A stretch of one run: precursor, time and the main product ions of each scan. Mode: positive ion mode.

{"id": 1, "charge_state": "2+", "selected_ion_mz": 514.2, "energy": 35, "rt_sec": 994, "peakList": {"195.3": 5, "390.6": 18, "390.6": 100, "391.1": 7, "391.1": 48}}

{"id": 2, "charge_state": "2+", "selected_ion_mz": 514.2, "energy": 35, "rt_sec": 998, "peakList": {"195.3": 3, "195.3": 5, "195.6": 3, "390.6": 18, "390.6": 100, "391.1": 8, "391.1": 55}}

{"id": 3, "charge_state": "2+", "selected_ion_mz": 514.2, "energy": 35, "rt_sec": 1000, "peakList": {"132.3": 8, "160.6": 7, "163.8": 9, "163.9": 7, "171.2": 7, "172.2": 7, "174.2": 9, "185.2": 10, "194.0": 9, "195.6": 8, "198.6": 9, "200.0": 7, "204.4": 7, "217.6": 11, "221.4": 9, "223.5": 8, "229.7": 7, "249.4": 8, "277.6": 9, "277.7": 7, "390.6": 85, "391.1": 15, "391.1": 100, "442.9": 9, "478.1": 10, "481.0": 7, "505.4": 7, "530.4": 7, "568.1": 9, "570.0": 7, "607.8": 9, "714.2": 8, "768.4": 9, "771.9": 9, "796.0": 8, "1000.6": 9}}

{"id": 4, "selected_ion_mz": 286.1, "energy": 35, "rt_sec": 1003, "peakList": {"73.1": 17, "74.6": 16, "77.0": 11, "81.3": 14, "82.9": 15, "87.9": 12, "88.9": 16, "89.0": 16, "91.8": 15, "94.4": 15, "103.4": 16, "108.0": 12, "115.4": 16, "117.8": 15, "119.2": 17, "126.4": 18, "130.1": 11, "131.8": 11, "146.8": 11, "155.7": 16, "160.3": 16, "160.9": 17, "171.6": 14, "173.7": 17, "181.8": 11, "184.8": 12, "205.0": 11, "212.2": 12, "212.2": 11, "234.0": 11, "246.2": 17, "246.4": 17, "251.0": 12, "251.9": 11, "268.1": 100, "282.1": 11}}

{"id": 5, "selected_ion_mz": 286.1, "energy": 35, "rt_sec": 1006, "peakList": {"67.3": 28, "68.6": 24, "78.8": 24, "81.0": 34, "84.5": 24, "97.1": 22, "111.0": 22, "111.3": 24, "114.6": 30, "120.1": 23, "125.1": 28, "131.6": 30, "133.2": 21, "141.6": 29, "147.9": 22, "149.5": 26, "155.4": 30, "163.9": 22, "167.9": 32, "174.1": 21, "184.1": 26, "189.5": 27, "193.0": 30, "194.0": 21, "195.8": 21, "212.7": 27, "213.0": 22, "217.8": 31, "220.6": 27, "224.3": 31, "246.1": 31, "253.0": 25, "257.5": 29, "268.1": 100, "278.6": 25, "282.9": 33}}

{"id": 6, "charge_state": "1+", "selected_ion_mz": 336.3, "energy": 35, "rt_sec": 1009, "peakList": {"124.6": 11, "249.2": 100}}

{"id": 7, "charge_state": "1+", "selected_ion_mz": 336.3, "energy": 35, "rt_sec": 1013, "peakList": {"124.6": 11, "249.2": 100}}

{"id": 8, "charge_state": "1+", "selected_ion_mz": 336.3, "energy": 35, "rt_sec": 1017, "peakList": {"124.6": 13, "249.2": 100}}

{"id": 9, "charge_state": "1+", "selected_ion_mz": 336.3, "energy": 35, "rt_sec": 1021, "peakList": {"124.6": 14, "249.2": 100}}

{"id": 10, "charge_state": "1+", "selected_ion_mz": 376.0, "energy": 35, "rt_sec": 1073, "peakList": {"154.0": 11, "308.0": 100}}

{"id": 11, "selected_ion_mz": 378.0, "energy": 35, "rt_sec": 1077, "peakList": {"96.2": 7, "96.4": 10, "98.5": 8, "100.7": 7, "101.5": 11, "103.2": 8, "109.1": 10, "126.9": 10, "128.4": 8, "133.3": 8, "145.7": 10, "148.6": 11, "152.5": 10, "155.1": 11, "157.6": 10, "159.2": 8, "159.7": 11, "160.9": 7, "164.9": 9, "165.0": 12, "174.9": 7, "176.5": 9, "194.9": 7, "210.9": 7, "214.3": 7, "221.6": 8, "224.1": 13, "224.3": 9, "242.4": 10, "278.7": 8, "288.2": 10, "308.0": 86, "309.0": 100, "310.0": 61, "322.3": 8, "347.7": 10}}

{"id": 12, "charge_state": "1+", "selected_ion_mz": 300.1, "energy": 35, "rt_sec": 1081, "peakList": {"70.9": 32, "74.1": 38, "79.2": 34, "81.1": 34, "83.0": 32, "84.5": 41, "90.6": 44, "91.0": 36, "92.0": 34, "99.2": 40, "109.9": 48, "112.8": 47, "113.6": 49, "114.6": 41, "117.5": 43, "118.3": 43, "119.9": 40, "134.8": 40, "145.5": 35, "147.2": 34, "149.2": 55, "158.8": 43, "165.6": 41, "166.1": 51, "166.5": 51, "167.6": 42, "172.8": 59, "186.2": 33, "191.1": 40, "194.9": 35, "201.0": 100, "208.2": 40, "210.8": 36, "217.4": 35, "254.0": 41, "254.0": 38}}

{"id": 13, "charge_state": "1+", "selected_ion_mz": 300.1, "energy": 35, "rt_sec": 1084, "peakList": {"70.6": 45, "71.0": 54, "73.7": 48, "75.2": 46, "77.7": 44, "82.0": 42, "87.6": 43, "89.3": 54, "90.1": 42, "95.4": 61, "101.9": 43, "106.7": 43, "111.5": 44, "112.3": 47, "121.9": 37, "123.1": 40, "137.1": 39, "138.3": 42, "146.8": 45, "149.2": 49, "161.1": 43, "161.1": 39, "162.6": 45, "184.5": 42, "193.7": 56, "201.0": 53, "201.0": 100, "202.2": 45, "231.0": 60, "241.9": 52, "247.3": 46, "251.1": 44, "268.3": 41, "271.4": 54, "283.3": 37, "295.9": 66}}

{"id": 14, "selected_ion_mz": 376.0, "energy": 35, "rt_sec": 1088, "peakList": {"154.0": 4, "308.0": 19, "308.0": 100}}

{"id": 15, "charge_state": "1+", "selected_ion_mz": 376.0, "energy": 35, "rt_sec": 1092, "peakList": {"154.0": 10, "308.0": 100}}

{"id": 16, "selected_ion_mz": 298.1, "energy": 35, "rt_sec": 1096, "peakList": {"71.7": 91, "75.0": 64, "75.0": 76, "77.6": 86, "78.8": 83, "80.8": 70, "88.0": 64, "104.1": 80, "125.3": 79, "130.6": 69, "132.7": 90, "133.9": 70, "136.2": 75, "145.0": 87, "149.9": 63, "152.0": 85, "153.8": 69, "174.3": 100, "174.4": 90, "179.2": 67, "184.5": 75, "184.9": 69, "190.0": 66, "194.8": 88, "199.3": 82, "203.9": 96, "229.4": 72, "229.6": 86, "232.9": 85, "235.1": 62, "255.1": 94, "257.4": 92, "258.8": 65, "271.3": 69, "277.3": 70, "292.3": 86}}

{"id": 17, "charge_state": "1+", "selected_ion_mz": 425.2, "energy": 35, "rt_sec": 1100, "peakList": {"106.8": 68, "121.5": 83, "122.0": 74, "123.0": 61, "136.6": 90, "141.4": 86, "145.5": 65, "145.6": 87, "147.9": 63, "151.3": 72, "157.3": 81, "166.1": 83, "175.1": 86, "181.3": 68, "191.9": 96, "194.7": 87, "201.0": 61, "205.8": 65, "207.9": 68, "214.9": 82, "228.9": 71, "230.6": 89, "252.7": 68, "265.6": 65, "273.5": 74, "275.4": 66, "276.3": 100, "296.5": 65, "296.6": 68, "322.4": 64, "325.0": 69, "339.7": 64, "341.8": 69, "380.0": 90, "385.1": 75, "388.1": 61}}

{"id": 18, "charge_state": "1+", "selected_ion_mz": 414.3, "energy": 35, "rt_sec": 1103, "peakList": {"100.4": 10, "112.0": 9, "122.2": 7, "124.8": 7, "127.0": 8, "128.3": 7, "138.5": 8, "138.8": 10, "140.5": 8, "142.1": 10, "146.8": 10, "147.3": 7, "151.2": 8, "163.5": 11, "174.6": 10, "185.1": 8, "199.9": 9, "206.3": 9, "214.4": 9, "216.6": 8, "223.5": 15, "240.6": 9, "242.9": 7, "242.9": 7, "243.1": 8, "249.2": 26, "249.2": 100, "253.3": 7, "261.1": 7, "270.5": 7, "283.8": 7, "298.2": 8, "331.0": 7, "343.5": 8, "347.3": 8, "352.3": 8}}

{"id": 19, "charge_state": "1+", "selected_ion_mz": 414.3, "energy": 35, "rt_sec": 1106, "peakList": {"110.9": 15, "112.5": 17, "113.6": 15, "114.2": 18, "126.9": 16, "137.7": 16, "138.9": 15, "143.9": 15, "147.4": 16, "147.7": 17, "148.0": 20, "149.5": 23, "155.7": 16, "159.1": 18, "163.7": 15, "171.4": 19, "173.0": 20, "177.8": 15, "178.1": 16, "183.8": 28, "190.3": 17, "220.6": 17, "227.6": 15, "229.5": 25, "231.7": 15, "249.2": 16, "249.2": 100, "269.1": 21, "275.3": 17, "278.1": 17, "280.6": 19, "307.2": 22, "309.9": 23, "375.1": 16, "386.2": 15, "412.3": 16}}

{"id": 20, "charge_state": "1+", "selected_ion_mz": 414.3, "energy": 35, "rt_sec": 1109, "peakList": {"110.1": 16, "120.9": 11, "122.9": 12, "123.4": 15, "124.5": 11, "125.6": 13, "130.7": 15, "131.9": 16, "135.3": 14, "145.1": 12, "156.7": 15, "165.4": 11, "188.0": 16, "190.9": 14, "198.9": 13, "199.4": 14, "207.0": 15, "211.6": 14, "223.5": 11, "223.5": 16, "223.5": 12, "230.4": 11, "230.9": 15, "234.8": 12, "236.0": 14, "249.2": 37, "249.2": 100, "251.0": 12, "262.2": 12, "269.2": 19, "276.4": 12, "284.5": 12, "285.0": 15, "286.0": 12, "291.5": 15, "345.2": 11}}

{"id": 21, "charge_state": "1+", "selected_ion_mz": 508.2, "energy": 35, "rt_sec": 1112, "peakList": {"140.1": 27, "147.7": 29, "149.6": 27, "151.2": 30, "151.4": 27, "166.1": 59, "168.7": 38, "170.4": 31, "170.7": 27, "179.2": 44, "183.7": 29, "196.7": 33, "200.5": 30, "223.5": 32, "245.6": 28, "252.3": 29, "265.9": 28, "269.2": 28, "283.4": 29, "288.2": 27, "294.7": 39, "327.5": 26, "346.1": 56, "370.0": 27, "416.9": 28, "416.9": 32, "441.8": 31, "462.1": 41, "463.1": 75, "472.1": 54, "474.3": 32, "485.5": 31, "490.1": 100, "496.0": 30, "503.9": 31, "506.3": 33}}

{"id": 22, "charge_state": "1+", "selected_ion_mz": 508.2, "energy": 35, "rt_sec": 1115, "peakList": {"127.5": 38, "138.8": 52, "145.8": 55, "150.9": 36, "162.9": 37, "165.9": 37, "166.1": 90, "181.1": 56, "203.4": 43, "206.6": 35, "223.5": 64, "230.1": 41, "240.6": 58, "257.2": 35, "260.4": 45, "281.9": 34, "281.9": 34, "328.1": 57, "333.9": 64, "346.1": 79, "361.4": 39, "361.4": 39, "374.0": 37, "376.8": 40, "380.3": 37, "390.8": 37, "409.3": 35, "417.0": 40, "418.0": 34, "436.6": 35, "456.0": 45, "462.1": 52, "463.1": 84, "472.1": 100, "479.2": 40, "490.1": 84}}

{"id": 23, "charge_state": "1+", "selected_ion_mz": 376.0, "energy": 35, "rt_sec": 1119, "peakList": {"154.0": 11, "308.0": 100}}

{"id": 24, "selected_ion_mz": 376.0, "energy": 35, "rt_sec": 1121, "peakList": {"154.0": 4, "308.0": 19, "308.0": 100}}

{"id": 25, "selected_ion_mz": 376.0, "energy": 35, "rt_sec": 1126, "peakList": {"154.0": 5, "308.0": 21, "308.0": 100}}

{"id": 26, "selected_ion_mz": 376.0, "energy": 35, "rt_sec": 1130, "peakList": {"154.0": 5, "308.0": 21, "308.0": 100}}

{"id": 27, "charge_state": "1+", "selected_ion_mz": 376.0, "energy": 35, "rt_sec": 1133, "peakList": {"154.0": 10, "308.0": 100}}

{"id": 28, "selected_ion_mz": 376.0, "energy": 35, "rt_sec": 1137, "peakList": {"154.0": 4, "308.0": 19, "308.0": 100}}

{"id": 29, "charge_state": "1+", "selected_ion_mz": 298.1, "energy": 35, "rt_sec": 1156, "peakList": {"75.8": 81, "77.9": 84, "84.6": 73, "85.4": 70, "85.8": 92, "90.3": 76, "93.9": 71, "106.8": 81, "107.0": 68, "107.1": 63, "108.2": 80, "114.2": 71, "116.1": 91, "117.1": 64, "119.1": 70, "123.6": 73, "127.9": 65, "130.5": 79, "133.1": 68, "135.3": 100, "136.2": 88, "139.2": 86, "158.7": 98, "175.6": 75, "184.9": 62, "188.9": 62, "197.7": 93, "207.8": 63, "235.1": 62, "236.4": 78, "243.8": 67, "258.8": 92, "265.1": 73, "268.3": 62, "289.7": 78, "289.7": 79}}

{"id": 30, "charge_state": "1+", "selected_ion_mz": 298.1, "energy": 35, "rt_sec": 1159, "peakList": {"70.4": 76, "85.9": 87, "89.0": 72, "98.7": 78, "99.7": 90, "100.0": 77, "103.0": 87, "109.7": 77, "110.6": 88, "110.7": 87, "112.6": 92, "115.0": 77, "115.4": 78, "116.2": 84, "117.0": 88, "118.5": 88, "120.8": 93, "121.1": 71, "127.1": 79, "130.0": 71, "134.9": 74, "139.0": 79, "155.7": 82, "160.8": 79, "165.1": 71, "168.8": 79, "191.2": 70, "193.1": 78, "193.8": 83, "208.3": 77, "223.5": 77, "223.5": 76, "238.8": 82, "242.3": 79, "242.8": 100, "268.5": 97}}

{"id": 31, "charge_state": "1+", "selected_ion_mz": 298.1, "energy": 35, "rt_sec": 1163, "peakList": {"71.1": 57, "75.5": 67, "76.3": 58, "80.3": 79, "83.3": 73, "85.1": 65, "86.0": 71, "89.7": 57, "97.1": 60, "97.5": 67, "102.0": 60, "104.1": 54, "112.1": 55, "112.8": 70, "121.1": 73, "123.1": 57, "126.0": 55, "129.3": 81, "134.2": 63, "134.5": 67, "140.0": 60, "141.7": 59, "162.9": 56, "164.9": 52, "168.8": 54, "168.8": 53, "201.0": 76, "217.2": 59, "223.5": 100, "232.7": 60, "235.6": 57, "241.5": 63, "263.1": 57, "281.8": 53, "290.0": 58, "290.8": 64}}

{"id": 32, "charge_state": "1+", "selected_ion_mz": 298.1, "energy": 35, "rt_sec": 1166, "peakList": {"71.7": 67, "72.6": 61, "73.8": 75, "81.7": 73, "82.0": 54, "86.7": 73, "99.5": 68, "105.2": 74, "105.4": 74, "106.3": 68, "115.7": 84, "119.0": 51, "120.3": 75, "126.7": 67, "130.9": 58, "133.0": 51, "136.0": 68, "142.8": 75, "143.1": 70, "144.8": 52, "145.9": 70, "151.7": 57, "154.1": 51, "174.2": 73, "176.0": 54, "181.9": 86, "189.8": 72, "201.0": 100, "223.5": 84, "238.0": 64, "243.2": 71, "265.8": 58, "268.4": 70, "275.9": 75, "276.0": 55, "291.7": 69}}

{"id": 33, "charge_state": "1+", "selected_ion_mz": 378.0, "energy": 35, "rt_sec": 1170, "peakList": {"102.7": 4, "103.0": 4, "103.3": 4, "154.0": 18, "154.5": 17, "155.0": 14, "308.0": 44, "308.0": 96, "309.0": 100, "310.0": 34, "310.0": 80}}

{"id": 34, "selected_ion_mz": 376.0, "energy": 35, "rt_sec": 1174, "peakList": {"154.0": 5, "308.0": 21, "308.0": 100}}

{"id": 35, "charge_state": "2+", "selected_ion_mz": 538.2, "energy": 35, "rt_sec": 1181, "peakList": {"204.3": 7, "279.1": 6, "408.6": 17, "408.6": 100, "409.1": 7, "409.1": 43}}

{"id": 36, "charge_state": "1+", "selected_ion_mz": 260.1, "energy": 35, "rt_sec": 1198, "peakList": {"121.1": 7, "242.1": 24, "242.1": 100}}

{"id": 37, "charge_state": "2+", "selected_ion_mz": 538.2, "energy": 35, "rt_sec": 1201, "peakList": {"204.3": 5, "279.1": 4, "408.6": 17, "408.6": 100, "409.1": 7, "409.1": 51, "409.6": 4}}

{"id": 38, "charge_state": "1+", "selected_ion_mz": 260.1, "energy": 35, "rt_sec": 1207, "peakList": {"121.1": 7, "242.1": 25, "242.1": 100, "260.1": 4}}

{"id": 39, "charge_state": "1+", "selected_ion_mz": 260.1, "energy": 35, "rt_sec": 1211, "peakList": {"121.1": 8, "242.1": 26, "242.1": 100, "260.1": 8}}

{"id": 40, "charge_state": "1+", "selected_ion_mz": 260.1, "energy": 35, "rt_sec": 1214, "peakList": {"121.1": 6, "242.1": 23, "242.1": 100, "260.1": 5}}

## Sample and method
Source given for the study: Lotus japonicus
Instrument: LTQ-FT (Thermo Fisher Scientific)
Run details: organism: Lotus japonicus; ecotype: B-129; tissue: flower
Dataset: Metabolic profiling of flavonoids in Lotus japonicus
